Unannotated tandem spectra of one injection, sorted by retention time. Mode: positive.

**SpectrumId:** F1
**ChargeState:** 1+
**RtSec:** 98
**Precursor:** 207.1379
peak_mz  rel_int
64.0603  74
67.0549  145
69.0342  51
69.0704  43
79.0546  41
81.0704  42
83.0497  45
85.0652  128
93.0702  95
95.0496  40
95.0859  1000
105.0701  113
107.0857  213
109.0650  49
109.1014  47
113.0600  46
119.0856  251
121.1013  180
123.0805  767
123.1169  99
124.0836  38
131.0855  58
133.1011  80
135.1168  41
137.0960  82
147.0804  82
147.1167  161
149.0960  565
161.1324  263
163.1121  41
165.1274  150
171.1166  57
174.1043  49
184.9691  40
189.1273  276
207.1379  299

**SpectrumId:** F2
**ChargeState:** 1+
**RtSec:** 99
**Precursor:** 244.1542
peak_mz  rel_int
64.0501  43
64.0539  22
85.0652  738
113.0599  453
114.0915  1000
115.0948  27
132.1019  188

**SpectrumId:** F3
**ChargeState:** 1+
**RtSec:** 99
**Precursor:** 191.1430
peak_mz  rel_int
55.0548  31
61.0113  114
67.0547  34
69.0342  111
69.0705  96
79.0547  40
81.0704  72
83.0496  71
93.0701  96
95.0495  98
95.0860  142
97.0651  64
105.0703  70
107.0858  374
109.0649  78
109.1013  37
119.0857  73
121.0649  147
121.1013  282
123.0805  52
131.0856  164
133.1012  218
135.0804  275
135.1168  99
145.1012  65
146.9456  33
147.1167  165
149.0961  714
149.1322  149
150.0995  36
150.9508  62
158.1093  57
163.1115  21
163.1479  91
173.1325  319
191.1430  1000

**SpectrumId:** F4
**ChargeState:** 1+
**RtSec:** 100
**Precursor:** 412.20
peak_mz  rel_int
203.0528  26
257.0987  13
412.2022  1000

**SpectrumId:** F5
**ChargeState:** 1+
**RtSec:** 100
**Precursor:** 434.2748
peak_mz  rel_int
81.0343  64
83.0496  67
89.0601  537
99.0439  54
99.0810  52
107.0860  80
121.1012  56
125.0962  735
133.1022  55
149.0962  711
149.1331  56
151.1117  248
153.0912  228
163.1480  54
191.1430  375
209.1535  1000
210.1576  53

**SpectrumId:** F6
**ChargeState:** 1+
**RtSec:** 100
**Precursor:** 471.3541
peak_mz  rel_int
69.0703  36
96.0811  219
113.1078  90
114.0915  1000
115.0755  23
115.0951  46
132.1019  115
209.1647  458
210.1495  21
210.1688  46
226.1911  92
227.1752  562
228.1593  789
229.1634  47
245.1859  473
246.1894  23
322.2485  315
340.2595  286
341.2423  439
342.2466  25
358.2701  536
359.2732  60
435.3314  27
453.3434  354
454.3288  118
471.3539  559

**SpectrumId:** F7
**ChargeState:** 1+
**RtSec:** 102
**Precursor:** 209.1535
peak_mz  rel_int
55.0549  227
69.0340  142
69.0705  169
81.0702  145
83.0496  470
83.0858  142
93.0701  156
95.0495  242
95.0859  227
97.1017  234
99.0806  179
107.0858  501
109.0648  130
109.1014  236
121.1012  385
123.1171  140
125.0599  99
125.0962  1000
131.0859  107
133.1013  160
135.0801  151
135.1169  101
149.0960  787
149.1325  200
151.1117  577
153.0908  324
163.1484  238
165.1278  122
167.1430  233
173.1320  188
181.0860  149
185.9278  98
191.1431  340
194.0935  176
203.9381  359
209.1533  502

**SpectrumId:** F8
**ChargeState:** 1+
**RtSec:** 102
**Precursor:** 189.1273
peak_mz  rel_int
64.0003  155
69.0340  39
79.0216  47
91.0544  42
105.0700  98
117.0701  23
119.0856  183
129.0697  21
131.0859  41
133.0646  24
133.1010  62
143.0853  79
144.9470  55
145.1010  241
147.0802  95
147.1168  262
156.0932  393
159.1167  201
161.0963  22
161.1323  53
171.1166  901
172.1199  56
174.1041  90
189.1272  1000

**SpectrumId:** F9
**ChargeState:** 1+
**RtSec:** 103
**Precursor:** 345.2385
peak_mz  rel_int
64.0448  21
64.0484  69
69.0703  32
96.0811  58
114.0915  1000
115.0754  32
115.0950  27
132.1018  153
137.0597  114
214.1431  26
227.1751  79
228.1591  582
229.1623  26
245.1855  135
327.2276  200

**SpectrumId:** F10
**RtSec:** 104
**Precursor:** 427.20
peak_mz  rel_int
64.9888  156
85.8993  21
185.0426  33
201.0367  109
203.0522  108
207.0994  82
209.7968  20
265.1393  32
342.3578  21
369.1515  49
427.1944  1000

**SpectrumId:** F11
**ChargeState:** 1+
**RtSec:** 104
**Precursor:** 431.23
peak_mz  rel_int
89.0600  140
133.0861  24
269.1723  32
431.2253  1000

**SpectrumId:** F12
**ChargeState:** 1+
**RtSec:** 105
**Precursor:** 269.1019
peak_mz  rel_int
64.0025  236
64.0063  482
65.9534  48
81.0338  54
105.0333  57
106.0372  68
107.0500  46
117.0702  186
125.0236  87
131.0490  370
133.0654  106
145.0647  999
155.0602  74
159.0440  229
161.0594  1000
162.0662  44
163.0756  521
167.0701  393
168.0773  83
173.0596  855
178.0627  244
191.0700  741
192.0727  47
193.0861  391
205.0859  261
219.0649  548
221.0827  54
223.0960  404

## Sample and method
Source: Euphorbiaceae
Acquired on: Q-Exactive Plus
Preparation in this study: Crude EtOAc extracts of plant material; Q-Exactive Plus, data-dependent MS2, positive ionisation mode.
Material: plant crude extract
Extract: ethyl acetate
Setting: New Caledonia
Method: Q-Exactive Plus, ddMS2, positive mode
Title: New Caledonian Euphorbiaceae part1
